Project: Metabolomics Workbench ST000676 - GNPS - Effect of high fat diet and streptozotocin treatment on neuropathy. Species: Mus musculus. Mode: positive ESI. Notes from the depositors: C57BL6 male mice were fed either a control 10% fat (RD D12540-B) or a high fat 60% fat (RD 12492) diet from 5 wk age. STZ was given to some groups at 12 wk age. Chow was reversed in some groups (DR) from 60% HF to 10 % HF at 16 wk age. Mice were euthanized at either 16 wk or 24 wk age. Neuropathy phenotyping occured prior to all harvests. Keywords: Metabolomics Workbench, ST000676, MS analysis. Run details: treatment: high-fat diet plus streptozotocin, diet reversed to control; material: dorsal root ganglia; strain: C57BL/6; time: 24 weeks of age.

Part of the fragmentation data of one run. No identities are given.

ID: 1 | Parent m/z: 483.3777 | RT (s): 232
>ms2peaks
89.060 Th / 5
177.114 Th / 5
243.158 Th / 4
340.205 Th / 3
340.221 Th / 3
348.725 Th / 4
370.292 Th / 4
423.277 Th / 7
448.407 Th / 4
466.357 Th / 7
466.389 Th / 4
466.430 Th / 3
474.866 Th / 34
483.373 Th / 100
END

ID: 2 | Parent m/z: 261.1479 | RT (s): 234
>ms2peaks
85.042 Th / 21
98.974 Th / 100
98.982 Th / 42
99.975 Th / 40
128.950 Th / 13
140.002 Th / 65
141.006 Th / 61
158.993 Th / 97
159.027 Th / 29
160.001 Th / 14
160.037 Th / 40
201.078 Th / 16
219.087 Th / 34
242.950 Th / 27
END

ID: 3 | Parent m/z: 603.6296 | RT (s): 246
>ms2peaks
284.331 Th / 100
285.333 Th / 4
603.630 Th / 42
END

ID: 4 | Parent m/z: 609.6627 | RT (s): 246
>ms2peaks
284.331 Th / 100
285.333 Th / 5
326.341 Th / 36
609.667 Th / 31
END

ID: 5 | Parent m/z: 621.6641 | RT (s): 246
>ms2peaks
284.332 Th / 100
338.342 Th / 74
621.667 Th / 23
END

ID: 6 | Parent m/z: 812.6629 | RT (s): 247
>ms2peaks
284.331 Th / 65
529.334 Th / 3
627.537 Th / 8
812.671 Th / 100
END

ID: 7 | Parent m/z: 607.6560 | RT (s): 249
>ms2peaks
284.330 Th / 100
324.324 Th / 11
607.647 Th / 21
END

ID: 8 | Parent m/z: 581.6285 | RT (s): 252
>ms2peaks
104.108 Th / 3
184.073 Th / 19
185.076 Th / 4
284.331 Th / 100
563.427 Th / 13
581.634 Th / 6
END

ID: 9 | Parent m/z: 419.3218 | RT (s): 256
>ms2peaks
57.072 Th / 9
71.088 Th / 16
85.101 Th / 13
121.028 Th / 3
127.144 Th / 19
149.024 Th / 100
219.176 Th / 10
275.155 Th / 15
275.168 Th / 3
293.165 Th / 19
378.131 Th / 12
384.335 Th / 8
END

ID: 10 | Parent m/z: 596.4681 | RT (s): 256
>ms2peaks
89.060 Th / 3
133.086 Th / 5
284.332 Th / 100
285.332 Th / 12
327.202 Th / 6
385.366 Th / 4
579.483 Th / 41
END

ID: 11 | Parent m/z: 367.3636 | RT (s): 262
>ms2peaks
88.112 Th / 100
89.116 Th / 31
297.335 Th / 5
322.311 Th / 9
325.330 Th / 5
339.344 Th / 4
349.327 Th / 15
END

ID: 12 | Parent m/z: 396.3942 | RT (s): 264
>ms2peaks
59.063 Th / 20
251.143 Th / 2
254.290 Th / 2
326.334 Th / 4
336.346 Th / 6
336.365 Th / 2
338.342 Th / 58
351.341 Th / 2
378.371 Th / 11
378.405 Th / 2
379.363 Th / 3
396.389 Th / 100
END

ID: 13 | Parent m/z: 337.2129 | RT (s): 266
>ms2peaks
59.063 Th / 100
216.947 Th / 3
337.214 Th / 62
END

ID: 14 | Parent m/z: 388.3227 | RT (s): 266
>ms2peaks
57.073 Th / 3
71.087 Th / 3
83.051 Th / 3
101.060 Th / 9
111.043 Th / 15
129.054 Th / 37
147.065 Th / 15
241.180 Th / 11
259.192 Th / 16
371.233 Th / 6
371.315 Th / 100
388.320 Th / 89
END

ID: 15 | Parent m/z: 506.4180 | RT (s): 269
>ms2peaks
88.112 Th / 47
265.064 Th / 7
265.085 Th / 7
284.332 Th / 7
321.121 Th / 6
360.323 Th / 14
377.186 Th / 25
427.366 Th / 9
433.240 Th / 11
433.265 Th / 5
448.407 Th / 4
489.317 Th / 39
489.401 Th / 10
506.418 Th / 100
END

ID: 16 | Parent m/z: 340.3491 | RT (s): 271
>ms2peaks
254.284 Th / 100
270.314 Th / 5
280.298 Th / 14
284.293 Th / 9
298.310 Th / 55
305.312 Th / 12
323.320 Th / 24
END

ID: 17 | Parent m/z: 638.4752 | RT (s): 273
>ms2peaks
300.274 Th / 5
301.138 Th / 100
360.325 Th / 10
621.322 Th / 3
638.472 Th / 25
END

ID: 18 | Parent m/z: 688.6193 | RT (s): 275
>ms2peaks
149.021 Th / 3
270.315 Th / 16
298.346 Th / 100
392.291 Th / 4
688.624 Th / 65
END

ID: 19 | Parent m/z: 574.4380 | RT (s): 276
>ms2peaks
102.129 Th / 39
149.024 Th / 1
279.160 Th / 3
361.193 Th / 4
417.256 Th / 4
473.317 Th / 10
574.439 Th / 100
END

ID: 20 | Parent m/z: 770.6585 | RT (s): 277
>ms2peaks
296.333 Th / 2
297.336 Th / 2
298.346 Th / 41
361.193 Th / 7
417.256 Th / 10
473.317 Th / 21
474.320 Th / 6
475.328 Th / 5
770.659 Th / 100
END

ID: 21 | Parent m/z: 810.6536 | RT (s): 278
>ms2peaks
338.346 Th / 10
338.379 Th / 37
361.192 Th / 14
417.256 Th / 25
473.317 Th / 100
810.658 Th / 93
END

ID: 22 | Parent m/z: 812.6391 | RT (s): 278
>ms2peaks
254.283 Th / 5
339.380 Th / 4
340.323 Th / 35
340.395 Th / 100
417.259 Th / 3
418.253 Th / 4
473.321 Th / 8
474.326 Th / 12
475.324 Th / 6
627.540 Th / 3
END

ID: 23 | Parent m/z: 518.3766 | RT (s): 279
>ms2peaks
249.066 Th / 5
305.131 Th / 12
361.193 Th / 58
417.255 Th / 49
473.319 Th / 93
518.378 Th / 100
END

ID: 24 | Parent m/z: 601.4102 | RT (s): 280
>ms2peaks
87.054 Th / 15
129.102 Th / 74
270.323 Th / 3
322.300 Th / 2
495.294 Th / 3
601.418 Th / 100
END

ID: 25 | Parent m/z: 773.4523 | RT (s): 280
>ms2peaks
301.139 Th / 9
495.297 Th / 100
773.455 Th / 43
END

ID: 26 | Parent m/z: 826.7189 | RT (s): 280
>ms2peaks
354.352 Th / 4
354.409 Th / 100
391.296 Th / 3
419.313 Th / 4
473.320 Th / 3
826.718 Th / 73
END

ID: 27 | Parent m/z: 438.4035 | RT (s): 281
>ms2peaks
59.063 Th / 100
88.111 Th / 41
149.026 Th / 26
196.126 Th / 20
239.148 Th / 22
285.162 Th / 32
348.325 Th / 39
352.354 Th / 31
378.128 Th / 92
393.295 Th / 23
397.277 Th / 23
397.306 Th / 61
421.323 Th / 60
421.351 Th / 34
END

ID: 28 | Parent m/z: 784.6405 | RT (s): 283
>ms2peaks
361.194 Th / 19
417.257 Th / 30
473.316 Th / 100
489.311 Th / 4
784.630 Th / 76
END

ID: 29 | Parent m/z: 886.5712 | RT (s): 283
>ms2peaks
385.273 Th / 72
386.270 Th / 4
387.289 Th / 93
413.268 Th / 9
414.277 Th / 8
495.295 Th / 20
495.313 Th / 4
496.300 Th / 24
695.513 Th / 4
697.511 Th / 5
851.516 Th / 13
869.531 Th / 40
886.566 Th / 100
END

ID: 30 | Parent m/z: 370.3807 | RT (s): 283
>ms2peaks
59.062 Th / 30
88.117 Th / 1
201.965 Th / 2
282.314 Th / 13
298.308 Th / 3
312.328 Th / 11
325.311 Th / 1
335.290 Th / 2
335.340 Th / 2
352.320 Th / 2
352.363 Th / 4
352.396 Th / 7
353.342 Th / 5
370.380 Th / 100
END

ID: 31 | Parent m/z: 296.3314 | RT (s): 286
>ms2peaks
121.027 Th / 3
149.023 Th / 100
205.086 Th / 15
279.159 Th / 16
296.331 Th / 26
END

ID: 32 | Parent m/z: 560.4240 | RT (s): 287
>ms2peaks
88.113 Th / 18
282.312 Th / 1
338.339 Th / 1
442.363 Th / 1
484.407 Th / 1
502.425 Th / 11
558.630 Th / 1
560.421 Th / 100
END

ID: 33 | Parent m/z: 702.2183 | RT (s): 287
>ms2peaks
223.063 Th / 10
267.003 Th / 7
281.047 Th / 9
284.331 Th / 7
297.083 Th / 5
341.015 Th / 17
355.067 Th / 43
371.102 Th / 42
429.090 Th / 29
445.126 Th / 22
463.138 Th / 3
667.154 Th / 5
667.197 Th / 9
702.211 Th / 100
END

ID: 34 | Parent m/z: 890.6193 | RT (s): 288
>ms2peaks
270.314 Th / 67
718.477 Th / 4
828.774 Th / 2
890.609 Th / 100
END

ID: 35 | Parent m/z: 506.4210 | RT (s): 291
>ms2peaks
88.112 Th / 68
151.887 Th / 2
152.125 Th / 2
321.114 Th / 2
348.320 Th / 2
377.193 Th / 18
433.248 Th / 6
489.288 Th / 4
489.316 Th / 35
506.422 Th / 100
END

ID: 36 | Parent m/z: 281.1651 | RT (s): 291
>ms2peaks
121.027 Th / 5
122.033 Th / 5
123.033 Th / 3
149.023 Th / 57
150.026 Th / 82
151.028 Th / 100
206.089 Th / 8
207.092 Th / 18
281.164 Th / 21
END

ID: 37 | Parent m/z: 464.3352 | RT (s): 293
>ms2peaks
59.063 Th / 26
74.098 Th / 100
88.112 Th / 13
111.094 Th / 13
149.078 Th / 9
342.013 Th / 13
355.357 Th / 9
406.353 Th / 10
419.309 Th / 12
423.370 Th / 20
446.397 Th / 33
447.094 Th / 10
447.413 Th / 95
464.333 Th / 30
END

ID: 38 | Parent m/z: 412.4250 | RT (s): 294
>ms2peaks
59.062 Th / 9
264.266 Th / 2
284.291 Th / 7
296.333 Th / 2
324.321 Th / 8
324.356 Th / 3
338.329 Th / 2
338.375 Th / 3
354.361 Th / 6
354.377 Th / 13
394.375 Th / 3
394.445 Th / 4
395.395 Th / 14
412.429 Th / 100
END

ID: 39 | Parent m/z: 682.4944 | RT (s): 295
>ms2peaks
264.263 Th / 19
383.243 Th / 31
493.387 Th / 65
497.267 Th / 14
502.498 Th / 17
553.308 Th / 15
553.332 Th / 23
608.404 Th / 22
609.387 Th / 52
622.306 Th / 39
664.490 Th / 17
665.457 Th / 85
665.477 Th / 72
682.500 Th / 100
END

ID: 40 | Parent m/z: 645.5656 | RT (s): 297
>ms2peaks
88.113 Th / 4
106.077 Th / 2
367.374 Th / 4
367.419 Th / 2
507.350 Th / 1
585.265 Th / 1
585.289 Th / 10
585.313 Th / 22
585.354 Th / 1
610.516 Th / 1
628.397 Th / 8
628.418 Th / 16
628.462 Th / 2
645.566 Th / 100
END

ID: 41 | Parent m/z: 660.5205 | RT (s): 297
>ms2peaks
184.073 Th / 30
270.313 Th / 100
382.438 Th / 38
END

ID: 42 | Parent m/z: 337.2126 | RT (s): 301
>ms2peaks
57.073 Th / 4
59.063 Th / 100
81.071 Th / 4
95.086 Th / 4
267.265 Th / 8
279.097 Th / 4
319.333 Th / 6
337.214 Th / 50
END

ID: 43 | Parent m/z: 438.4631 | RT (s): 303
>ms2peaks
88.113 Th / 1
239.150 Th / 2
262.053 Th / 2
282.314 Th / 1
285.159 Th / 1
296.338 Th / 1
298.309 Th / 3
351.207 Th / 1
378.130 Th / 4
393.286 Th / 1
397.293 Th / 5
421.359 Th / 2
421.401 Th / 1
438.466 Th / 100
END

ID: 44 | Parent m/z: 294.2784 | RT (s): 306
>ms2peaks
57.075 Th / 1
151.089 Th / 1
161.096 Th / 11
183.118 Th / 1
191.109 Th / 1
203.099 Th / 3
203.112 Th / 3
221.117 Th / 7
259.150 Th / 2
266.216 Th / 1
277.120 Th / 1
277.179 Th / 6
277.195 Th / 1
294.277 Th / 100
END

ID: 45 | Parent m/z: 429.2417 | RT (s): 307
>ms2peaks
59.063 Th / 3
88.110 Th / 1
89.118 Th / 2
102.128 Th / 1
165.082 Th / 2
165.096 Th / 2
287.200 Th / 2
383.323 Th / 8
384.395 Th / 5
411.387 Th / 6
412.402 Th / 2
429.238 Th / 100
END

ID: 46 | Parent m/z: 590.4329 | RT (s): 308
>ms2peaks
88.113 Th / 8
89.058 Th / 1
133.082 Th / 3
149.019 Th / 2
247.202 Th / 3
291.228 Th / 4
312.358 Th / 12
312.378 Th / 2
367.318 Th / 2
447.255 Th / 2
546.340 Th / 3
573.386 Th / 12
590.435 Th / 100
END

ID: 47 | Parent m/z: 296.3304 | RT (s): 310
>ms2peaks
121.028 Th / 3
149.023 Th / 100
205.085 Th / 16
279.159 Th / 19
296.330 Th / 53
END

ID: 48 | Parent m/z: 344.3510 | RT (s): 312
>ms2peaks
98.984 Th / 9
152.059 Th / 4
174.990 Th / 4
215.024 Th / 6
229.110 Th / 3
233.039 Th / 5
251.044 Th / 6
282.309 Th / 14
303.143 Th / 4
327.015 Th / 10
327.077 Th / 100
327.196 Th / 8
327.341 Th / 7
344.350 Th / 69
END

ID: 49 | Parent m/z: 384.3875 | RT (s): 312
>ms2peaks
60.047 Th / 1
282.313 Th / 6
296.294 Th / 11
296.332 Th / 1
298.307 Th / 5
302.140 Th / 2
310.309 Th / 2
313.319 Th / 1
326.341 Th / 1
348.362 Th / 1
366.371 Th / 3
366.407 Th / 2
367.368 Th / 7
384.387 Th / 100
END

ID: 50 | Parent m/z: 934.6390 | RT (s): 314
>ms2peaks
415.175 Th / 5
471.238 Th / 6
527.301 Th / 9
563.224 Th / 3
581.239 Th / 5
619.290 Th / 3
637.301 Th / 8
675.351 Th / 5
693.364 Th / 12
731.417 Th / 8
749.422 Th / 23
787.478 Th / 2
805.489 Th / 6
934.640 Th / 100
END

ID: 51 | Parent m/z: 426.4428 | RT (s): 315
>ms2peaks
59.063 Th / 23
284.294 Th / 7
296.334 Th / 4
312.323 Th / 1
338.344 Th / 2
338.381 Th / 2
368.389 Th / 46
391.368 Th / 2
408.384 Th / 3
408.425 Th / 2
408.454 Th / 2
409.367 Th / 2
409.396 Th / 3
426.438 Th / 100
END

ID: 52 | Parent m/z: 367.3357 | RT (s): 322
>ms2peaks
88.112 Th / 100
89.116 Th / 35
123.118 Th / 3
147.113 Th / 8
173.134 Th / 5
185.145 Th / 3
189.156 Th / 4
215.173 Th / 3
285.256 Th / 3
322.309 Th / 9
332.333 Th / 4
332.346 Th / 5
350.350 Th / 25
367.341 Th / 96
END

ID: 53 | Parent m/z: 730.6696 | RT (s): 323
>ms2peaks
149.020 Th / 4
184.069 Th / 5
284.329 Th / 12
312.363 Th / 100
339.396 Th / 4
340.395 Th / 72
391.291 Th / 16
392.291 Th / 5
533.504 Th / 3
568.553 Th / 4
654.541 Th / 7
672.552 Th / 9
730.669 Th / 38
END

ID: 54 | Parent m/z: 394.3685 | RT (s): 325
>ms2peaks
116.148 Th / 4
149.024 Th / 5
150.028 Th / 7
151.029 Th / 11
152.029 Th / 3
168.034 Th / 4
195.121 Th / 4
282.317 Th / 12
324.377 Th / 3
376.364 Th / 14
377.256 Th / 3
377.276 Th / 4
377.320 Th / 7
394.373 Th / 100
END

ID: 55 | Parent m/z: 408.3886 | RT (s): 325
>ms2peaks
149.022 Th / 100
167.032 Th / 15
279.160 Th / 10
348.321 Th / 7
391.282 Th / 42
408.392 Th / 20
END

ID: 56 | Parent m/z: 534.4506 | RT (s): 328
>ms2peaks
88.112 Th / 61
256.300 Th / 5
307.114 Th / 9
363.169 Th / 25
419.216 Th / 7
419.231 Th / 17
439.133 Th / 5
461.268 Th / 9
475.272 Th / 5
475.298 Th / 19
516.485 Th / 5
517.318 Th / 9
517.346 Th / 44
534.456 Th / 100
END

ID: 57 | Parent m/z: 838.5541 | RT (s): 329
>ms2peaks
312.362 Th / 5
495.403 Th / 4
561.522 Th / 4
649.518 Th / 100
651.538 Th / 3
652.526 Th / 4
653.544 Th / 33
780.538 Th / 14
804.527 Th / 6
821.535 Th / 18
835.862 Th / 3
838.547 Th / 77
END

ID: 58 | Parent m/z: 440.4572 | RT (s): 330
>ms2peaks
59.063 Th / 11
88.112 Th / 3
180.978 Th / 3
240.234 Th / 2
282.309 Th / 3
338.376 Th / 6
354.365 Th / 10
382.403 Th / 26
422.397 Th / 3
422.440 Th / 23
423.350 Th / 3
423.402 Th / 3
423.426 Th / 11
440.453 Th / 100
END

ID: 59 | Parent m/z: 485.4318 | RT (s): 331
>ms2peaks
59.063 Th / 29
88.110 Th / 3
132.135 Th / 20
132.148 Th / 3
312.354 Th / 4
384.399 Th / 7
409.409 Th / 2
427.412 Th / 5
427.441 Th / 10
467.399 Th / 2
485.432 Th / 100
END

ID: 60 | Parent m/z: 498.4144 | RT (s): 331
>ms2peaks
137.093 Th / 3
165.089 Th / 64
193.083 Th / 19
211.095 Th / 27
440.449 Th / 5
463.378 Th / 100
498.415 Th / 51
END

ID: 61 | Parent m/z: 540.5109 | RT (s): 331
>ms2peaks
59.063 Th / 17
88.113 Th / 7
312.363 Th / 18
326.381 Th / 5
482.441 Th / 5
482.464 Th / 7
491.434 Th / 5
505.477 Th / 6
522.567 Th / 14
523.341 Th / 7
523.387 Th / 7
523.414 Th / 9
523.488 Th / 8
540.515 Th / 100
END

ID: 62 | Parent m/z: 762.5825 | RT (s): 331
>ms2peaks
184.072 Th / 21
185.079 Th / 2
312.364 Th / 5
313.368 Th / 2
339.285 Th / 2
369.357 Th / 2
575.502 Th / 9
576.514 Th / 9
577.509 Th / 31
621.490 Th / 15
647.502 Th / 2
704.519 Th / 52
745.571 Th / 3
762.573 Th / 100
END

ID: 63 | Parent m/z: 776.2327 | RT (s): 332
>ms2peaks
223.069 Th / 5
267.001 Th / 6
281.049 Th / 13
341.017 Th / 9
355.070 Th / 23
371.102 Th / 29
429.098 Th / 13
445.115 Th / 17
503.114 Th / 15
519.119 Th / 6
593.453 Th / 18
717.440 Th / 16
741.191 Th / 15
776.236 Th / 100
END

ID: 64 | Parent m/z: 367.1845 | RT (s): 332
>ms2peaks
88.113 Th / 100
89.116 Th / 40
241.200 Th / 5
279.163 Th / 6
282.310 Th / 11
322.311 Th / 9
326.336 Th / 6
326.379 Th / 3
END

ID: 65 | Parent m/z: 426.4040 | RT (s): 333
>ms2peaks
59.063 Th / 17
282.312 Th / 13
284.295 Th / 2
296.326 Th / 2
298.305 Th / 4
340.361 Th / 3
354.363 Th / 2
368.346 Th / 7
368.370 Th / 6
370.366 Th / 3
408.378 Th / 4
408.418 Th / 7
409.401 Th / 19
426.406 Th / 100
END

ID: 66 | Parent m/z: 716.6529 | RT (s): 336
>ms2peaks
326.378 Th / 100
716.657 Th / 50
END

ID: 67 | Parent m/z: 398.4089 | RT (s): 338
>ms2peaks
59.063 Th / 20
88.109 Th / 2
282.316 Th / 2
296.344 Th / 3
310.314 Th / 4
338.338 Th / 2
339.384 Th / 3
340.358 Th / 13
366.371 Th / 2
380.396 Th / 7
380.428 Th / 4
381.353 Th / 4
381.374 Th / 10
398.406 Th / 100
END

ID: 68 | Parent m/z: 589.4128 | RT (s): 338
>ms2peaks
59.063 Th / 10
533.351 Th / 25
589.413 Th / 100
END

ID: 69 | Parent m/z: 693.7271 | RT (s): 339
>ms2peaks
184.073 Th / 100
185.075 Th / 15
282.276 Th / 16
312.361 Th / 7
354.369 Th / 15
368.383 Th / 4
382.398 Th / 9
414.264 Th / 8
415.272 Th / 7
550.495 Th / 68
578.516 Th / 9
676.513 Th / 11
676.544 Th / 5
693.736 Th / 8
END

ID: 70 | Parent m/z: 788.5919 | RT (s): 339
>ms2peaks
184.072 Th / 15
601.516 Th / 4
602.520 Th / 6
603.526 Th / 49
730.537 Th / 100
788.600 Th / 44
END

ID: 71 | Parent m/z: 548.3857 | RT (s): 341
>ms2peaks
251.046 Th / 6
307.106 Th / 18
363.172 Th / 49
419.233 Th / 39
472.413 Th / 5
475.298 Th / 100
548.388 Th / 11
END

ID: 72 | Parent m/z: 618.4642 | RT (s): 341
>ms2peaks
88.113 Th / 22
562.401 Th / 15
616.495 Th / 1
618.464 Th / 100
END

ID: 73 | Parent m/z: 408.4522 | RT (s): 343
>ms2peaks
71.087 Th / 3
113.131 Th / 3
149.023 Th / 100
167.033 Th / 17
279.160 Th / 12
326.339 Th / 6
391.282 Th / 57
408.454 Th / 81
END

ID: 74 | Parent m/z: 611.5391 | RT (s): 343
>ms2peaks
59.065 Th / 1
298.343 Th / 11
299.344 Th / 10
312.321 Th / 1
312.367 Th / 1
356.069 Th / 2
387.120 Th / 1
443.175 Th / 6
499.241 Th / 17
555.298 Th / 10
555.317 Th / 6
611.541 Th / 100
END

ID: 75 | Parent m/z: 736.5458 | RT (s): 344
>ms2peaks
184.070 Th / 55
262.253 Th / 36
282.274 Th / 12
298.350 Th / 37
299.351 Th / 12
551.513 Th / 100
556.552 Th / 13
577.519 Th / 30
577.557 Th / 10
595.478 Th / 64
595.510 Th / 31
595.543 Th / 52
678.507 Th / 16
734.245 Th / 11
END

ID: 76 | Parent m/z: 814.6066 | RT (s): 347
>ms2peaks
184.072 Th / 13
628.539 Th / 4
629.541 Th / 19
673.514 Th / 7
756.553 Th / 100
END

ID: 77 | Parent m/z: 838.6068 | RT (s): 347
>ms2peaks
184.073 Th / 5
651.537 Th / 9
652.542 Th / 12
653.544 Th / 100
780.556 Th / 49
END

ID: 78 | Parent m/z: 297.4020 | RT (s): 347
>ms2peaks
121.027 Th / 7
149.022 Th / 100
150.027 Th / 85
205.083 Th / 11
206.088 Th / 31
280.162 Th / 42
END

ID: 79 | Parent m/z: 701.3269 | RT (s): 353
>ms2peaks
184.072 Th / 28
521.462 Th / 3
573.659 Th / 3
575.504 Th / 100
575.539 Th / 5
603.539 Th / 6
END

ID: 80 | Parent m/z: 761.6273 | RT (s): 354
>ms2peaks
184.073 Th / 29
576.508 Th / 6
620.536 Th / 3
703.573 Th / 100
END

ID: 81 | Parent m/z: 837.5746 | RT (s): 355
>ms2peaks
651.533 Th / 12
652.537 Th / 100
END

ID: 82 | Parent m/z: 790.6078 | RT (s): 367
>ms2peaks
184.073 Th / 14
603.532 Th / 4
604.539 Th / 5
605.542 Th / 26
732.555 Th / 100
END

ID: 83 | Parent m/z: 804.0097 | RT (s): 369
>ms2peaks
184.074 Th / 14
413.265 Th / 27
604.546 Th / 9
617.544 Th / 8
618.547 Th / 100
619.536 Th / 6
619.578 Th / 6
621.468 Th / 10
621.483 Th / 12
662.505 Th / 5
734.562 Th / 11
745.475 Th / 18
784.592 Th / 4
804.012 Th / 11
END

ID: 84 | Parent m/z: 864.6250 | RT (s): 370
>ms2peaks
184.073 Th / 10
679.563 Th / 4
723.532 Th / 6
806.568 Th / 100
864.616 Th / 20
END

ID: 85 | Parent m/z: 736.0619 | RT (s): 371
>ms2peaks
124.998 Th / 4
184.073 Th / 100
185.076 Th / 31
186.077 Th / 26
313.273 Th / 3
538.527 Th / 7
556.517 Th / 4
556.547 Th / 4
680.484 Th / 3
680.501 Th / 6
695.481 Th / 3
717.594 Th / 28
732.554 Th / 43
736.062 Th / 10
END

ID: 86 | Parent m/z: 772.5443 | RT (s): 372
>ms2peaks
336.289 Th / 6
339.290 Th / 35
385.274 Th / 22
388.260 Th / 11
434.267 Th / 3
506.289 Th / 1
508.285 Th / 2
587.540 Th / 3
631.509 Th / 7
754.531 Th / 2
772.540 Th / 100
END

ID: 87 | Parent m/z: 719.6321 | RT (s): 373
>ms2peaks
184.073 Th / 100
185.076 Th / 36
186.078 Th / 15
701.587 Th / 5
END

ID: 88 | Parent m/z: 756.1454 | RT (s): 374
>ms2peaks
184.074 Th / 85
264.269 Th / 24
551.492 Th / 6
558.570 Th / 12
572.475 Th / 14
573.469 Th / 7
576.575 Th / 73
615.555 Th / 10
627.521 Th / 24
696.456 Th / 15
696.477 Th / 9
697.467 Th / 14
738.621 Th / 100
754.529 Th / 6
END

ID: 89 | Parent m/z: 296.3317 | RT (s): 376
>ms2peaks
121.029 Th / 3
149.023 Th / 100
205.085 Th / 19
279.159 Th / 19
296.331 Th / 32
END

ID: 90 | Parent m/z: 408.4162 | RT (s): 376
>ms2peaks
83.051 Th / 3
100.077 Th / 1
149.024 Th / 27
167.035 Th / 2
279.155 Th / 2
282.315 Th / 3
326.344 Th / 10
390.423 Th / 2
391.285 Th / 11
408.418 Th / 100
END

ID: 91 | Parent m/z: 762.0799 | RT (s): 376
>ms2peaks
125.002 Th / 3
184.073 Th / 100
185.076 Th / 27
186.077 Th / 24
187.081 Th / 4
339.295 Th / 4
564.544 Th / 8
577.519 Th / 19
582.547 Th / 4
758.580 Th / 4
END
